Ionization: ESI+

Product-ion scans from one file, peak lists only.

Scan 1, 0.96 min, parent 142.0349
mass: [56.9655, 61.0079, 70.0132, 79.0184, 82.0143, 84.0118, 100.0247, 102.0222, 123.0405]
ab: [16, 5, 17, 11, 100, 27, 68, 18, 12]

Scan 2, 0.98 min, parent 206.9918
mass: [65.9261, 82.9983, 101.0087, 119.0191, 124.0245, 142.0349, 160.0455, 165.0509]
ab: [10, 33, 100, 32, 75, 98, 4, 17]

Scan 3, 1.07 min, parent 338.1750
mass: [55.0184, 60.0451, 70.0657, 72.0814, 80.0499, 85.0288, 97.0288, 110.0603, 113.0711, 122.0238, 144.0655, 159.0764, 180.0865, 237.0867, 254.1132, 267.0971, 285.1078, 303.1184, 320.1450]
ab: [4, 13, 100, 10, 8, 25, 24, 17, 63, 30, 22, 90, 65, 80, 65, 25, 38, 48, 57]

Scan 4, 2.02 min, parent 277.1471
mass: [57.0706, 60.0562, 69.0705, 72.0813, 84.0449, 88.0398, 97.0287, 98.0603, 114.1028, 119.0493, 127.0390, 132.1021, 147.0440, 212.1278, 217.1335, 230.1385, 258.1335, 260.1380]
ab: [6, 4, 7, 10, 7, 21, 7, 7, 21, 35, 5, 10, 100, 7, 15, 20, 19, 15]

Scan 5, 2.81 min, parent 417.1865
mass: [56.0501, 69.0341, 81.0340, 85.0288, 94.0656, 96.0447, 106.0654, 120.0810, 131.0338, 134.0964, 148.1120, 162.0913, 176.1070, 191.1179, 208.0962, 219.1127, 237.1232, 255.1339, 285.1118, 315.1341, 345.1444, 363.1548, 382.1688]
ab: [3, 6, 8, 12, 9, 9, 6, 12, 4, 8, 100, 7, 30, 7, 3, 7, 14, 10, 9, 41, 41, 45, 92]

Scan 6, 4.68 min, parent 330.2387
mass: [55.0549, 72.0814, 86.0969, 98.9846, 120.0810, 137.0597, 169.0763, 185.1649, 213.1597, 252.9975, 330.2383]
ab: [5, 47, 100, 18, 5, 6, 6, 62, 65, 2, 8]

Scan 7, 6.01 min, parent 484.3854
mass: [70.0657, 96.0812, 114.0916, 129.1022, 209.1648, 227.1753, 322.2487]
ab: [16, 35, 100, 8, 98, 48, 80]

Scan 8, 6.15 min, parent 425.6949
mass: [70.0657, 86.0968, 97.0286, 102.0553, 117.0660, 127.0390, 130.0652, 159.0916, 170.0602, 195.0763, 225.0869, 245.1130, 253.0819, 261.1079, 289.1026, 320.1603, 336.1549, 366.1656, 383.6736, 402.1866, 407.6844]
ab: [100, 16, 3, 5, 3, 5, 13, 35, 3, 7, 11, 52, 5, 3, 11, 8, 10, 8, 19, 9, 7]

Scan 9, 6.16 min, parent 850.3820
mass: [86.0968, 159.0916, 205.0606, 245.1129, 289.1027, 336.1548, 366.1655, 402.1866, 431.1921, 522.2343, 552.2445, 588.2657]
ab: [7, 44, 5, 100, 14, 28, 33, 36, 47, 23, 23, 30]

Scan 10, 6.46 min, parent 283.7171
mass: [55.0549, 69.0705, 79.0547, 96.0811, 114.0916, 209.1647, 227.1752, 274.7119, 283.7172]
ab: [2, 9, 7, 15, 100, 9, 5, 9, 10]

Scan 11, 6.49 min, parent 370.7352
mass: [57.0705, 58.0420, 73.0290, 80.0549, 89.0601, 102.0679, 111.0443, 116.0709, 120.0809, 129.0547, 133.0860, 147.0651, 155.0989, 167.0701, 177.1121, 199.1251, 221.1382, 243.1512, 285.0097, 310.1416, 362.2218]
ab: [8, 7, 24, 11, 100, 16, 10, 5, 4, 24, 61, 14, 12, 6, 30, 12, 16, 6, 6, 5, 14]

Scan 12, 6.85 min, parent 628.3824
mass: [89.0602, 95.0496, 111.0443, 133.0860, 155.0702, 177.1122, 195.1228, 221.1383, 239.1488, 283.1748, 327.2012, 371.2274, 415.2535, 459.2796, 503.3067, 589.3421, 619.8692, 628.3823]
ab: [83, 4, 7, 58, 6, 20, 7, 6, 7, 9, 8, 6, 6, 5, 3, 3, 100, 78]

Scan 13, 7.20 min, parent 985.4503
mass: [147.0765, 244.1291, 353.1125, 391.1971, 448.2188, 511.2184, 541.2293, 658.2869, 688.2969]
ab: [3, 100, 6, 9, 7, 12, 28, 14, 20]

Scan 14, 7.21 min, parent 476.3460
mass: [70.0657, 96.0811, 114.0916, 147.0764, 209.1648, 228.1593, 315.0496, 341.2431, 358.2700, 410.3072, 436.3165, 453.3424, 467.3409]
ab: [9, 9, 100, 3, 11, 23, 91, 12, 3, 3, 3, 10, 6]

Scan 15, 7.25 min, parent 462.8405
mass: [69.0705, 84.0813, 96.0812, 114.0916, 132.1020, 138.0914, 164.0706, 228.1593, 245.1860, 322.2487, 341.2431, 380.6626, 395.6680, 406.1756, 426.2019, 454.3354, 462.8405]
ab: [8, 13, 12, 100, 4, 9, 20, 21, 7, 5, 11, 7, 10, 5, 6, 17, 74]

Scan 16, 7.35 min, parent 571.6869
mass: [133.0860, 137.0598, 155.0702, 177.1122, 195.1227, 221.1383, 239.1489, 243.1221, 265.1643, 283.1749, 309.1899, 327.2012, 371.2272, 415.2538, 459.2794, 503.3064, 520.3323, 531.8902, 547.3316, 560.6704, 566.3456, 571.6862]
ab: [48, 5, 5, 20, 5, 6, 6, 3, 3, 7, 2, 7, 7, 6, 7, 6, 4, 4, 4, 100, 75, 11]

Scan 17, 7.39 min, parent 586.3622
mass: [133.0860, 155.0703, 177.1121, 195.1226, 221.1384, 239.1489, 283.1750, 327.2013, 371.2275, 415.2538, 432.2803, 459.2796, 503.3068, 536.8470, 547.3316, 569.3362, 575.3459, 581.0215]
ab: [56, 5, 24, 7, 8, 7, 10, 9, 8, 9, 3, 8, 8, 4, 5, 22, 100, 97]

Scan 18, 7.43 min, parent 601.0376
mass: [133.0860, 155.0702, 177.1121, 195.1228, 199.1254, 221.1383, 239.1487, 283.1749, 309.1908, 327.2010, 344.2278, 371.2273, 415.2534, 459.2796, 476.3063, 503.3062, 520.3327, 548.3364, 575.3492, 584.3456, 590.0215, 595.6966]
ab: [48, 4, 24, 4, 2, 7, 5, 8, 3, 7, 3, 8, 9, 7, 3, 7, 4, 6, 3, 12, 77, 100]

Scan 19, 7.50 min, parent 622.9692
mass: [96.0811, 114.0915, 132.1020, 177.1124, 209.1647, 228.1592, 322.2486, 341.2431, 435.3319, 452.3591, 548.4154, 565.4427, 614.4658]
ab: [15, 100, 8, 3, 42, 61, 35, 38, 24, 25, 13, 18, 77]

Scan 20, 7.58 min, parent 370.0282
mass: [56.0502, 69.0341, 72.0814, 87.0445, 104.0709, 111.0443, 118.0865, 122.0965, 129.0546, 147.0651, 164.0704, 198.9388, 217.0861, 266.9648, 280.9624, 324.0046, 355.0694, 370.0278]
ab: [5, 12, 5, 43, 100, 7, 4, 6, 15, 7, 5, 16, 3, 49, 5, 6, 5, 20]

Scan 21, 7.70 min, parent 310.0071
mass: [59.0498, 67.0548, 79.0546, 95.0495, 109.0650, 117.0912, 130.0414, 142.0777, 158.0726, 170.0727, 184.9596, 198.9388, 208.9596, 220.9597, 236.9544, 252.9492, 264.9855, 274.9699, 292.9804]
ab: [7, 8, 3, 12, 2, 2, 2, 17, 6, 12, 11, 12, 4, 2, 6, 11, 9, 6, 100]

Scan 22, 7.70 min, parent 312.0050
mass: [57.0342, 67.0548, 81.0704, 95.0495, 107.0858, 131.0492, 142.0778, 152.0620, 158.0727, 170.0728, 186.9575, 200.9368, 222.9575, 238.9523, 254.9471, 266.9834, 282.9785, 294.9784, 312.0049]
ab: [2, 8, 2, 10, 2, 2, 15, 4, 5, 7, 8, 11, 2, 4, 9, 6, 6, 80, 100]

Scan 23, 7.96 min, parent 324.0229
mass: [57.0341, 69.0341, 81.0704, 85.0289, 109.0651, 127.0390, 145.0497, 163.0386, 184.9597, 223.0751, 252.9493, 279.0017, 306.0122]
ab: [14, 22, 19, 32, 20, 14, 16, 11, 45, 11, 52, 36, 100]

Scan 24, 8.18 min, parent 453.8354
mass: [79.0548, 96.0812, 114.0916, 132.1020, 209.1648, 228.1594, 313.2736, 331.7439, 341.2434, 435.3326, 444.8300, 453.8354]
ab: [3, 12, 93, 6, 22, 27, 8, 3, 13, 7, 10, 100]

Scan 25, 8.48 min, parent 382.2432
mass: [55.0549, 67.0548, 83.0860, 89.0602, 97.1015, 107.0858, 125.0962, 215.1277, 259.1551]
ab: [7, 5, 7, 5, 14, 5, 7, 100, 8]

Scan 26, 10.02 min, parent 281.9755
mass: [68.9977, 90.0468, 94.0416, 118.0414, 142.9490, 162.0310, 170.9438, 188.9545, 198.9388]
ab: [39, 21, 34, 35, 31, 11, 16, 5, 100]

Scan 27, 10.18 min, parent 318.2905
mass: [55.0549, 57.0705, 60.0450, 70.0657, 81.0703, 83.0860, 85.1016, 88.0761, 93.0702, 95.0859, 97.1015, 102.0916, 109.1014, 119.0859, 133.1012, 147.0806, 156.1746, 212.2375, 256.2631, 270.2791, 282.2790, 300.2896]
ab: [14, 20, 100, 34, 10, 8, 5, 29, 11, 11, 5, 18, 7, 5, 6, 4, 14, 5, 86, 4, 14, 21]

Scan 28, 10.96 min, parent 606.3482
mass: [69.0705, 83.0859, 89.0601, 97.1015, 111.0806, 125.0962, 133.0860, 139.0753, 171.1014, 177.1124, 189.1120, 213.1120, 227.1275, 245.1381, 293.2097, 323.2573, 383.2059, 401.2165, 571.3107, 589.3214, 590.3252]
ab: [9, 17, 23, 15, 11, 24, 17, 9, 32, 8, 13, 28, 70, 11, 3, 11, 34, 87, 100, 40, 18]

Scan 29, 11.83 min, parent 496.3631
mass: [58.0658, 81.0704, 87.0445, 93.0703, 107.0859, 121.1014, 131.0702, 144.1020, 184.0732]
ab: [100, 29, 17, 26, 19, 16, 12, 44, 15]

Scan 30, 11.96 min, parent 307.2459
mass: [57.0706, 72.0449, 95.0495, 107.0494, 121.0649, 147.0803, 165.1274, 194.1176, 250.1800]
ab: [27, 4, 6, 34, 4, 5, 12, 76, 100]

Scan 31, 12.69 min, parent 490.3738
mass: [69.0704, 81.0704, 95.0859, 133.0860, 135.1170, 169.1585, 183.1384, 265.0623, 323.2579]
ab: [8, 8, 9, 6, 6, 6, 6, 6, 100]

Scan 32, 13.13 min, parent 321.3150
mass: [55.0550, 69.0705, 81.0704, 95.0859, 109.1014, 121.1013, 135.1169, 275.2005, 299.0616]
ab: [75, 100, 83, 88, 52, 33, 37, 39, 87]

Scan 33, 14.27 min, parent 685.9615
mass: [55.0547, 73.0473, 89.0601, 99.0443, 133.0859, 149.0449, 221.0843, 239.0946, 282.0518, 285.0094, 309.2784, 359.0279, 430.0888]
ab: [2, 27, 38, 9, 24, 12, 13, 17, 5, 9, 100, 39, 60]

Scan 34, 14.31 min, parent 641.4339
mass: [99.0445, 133.0860, 155.0701, 177.1120, 237.0793, 283.2628, 309.2786, 353.3044, 641.4337]
ab: [5, 14, 4, 5, 4, 6, 84, 2, 100]

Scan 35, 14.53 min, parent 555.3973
mass: [89.0602, 95.0860, 109.1014, 121.1012, 133.0860, 177.1122, 221.1385, 265.1649, 309.2785, 546.8844, 555.3975]
ab: [33, 6, 3, 3, 23, 11, 5, 3, 100, 33, 41]
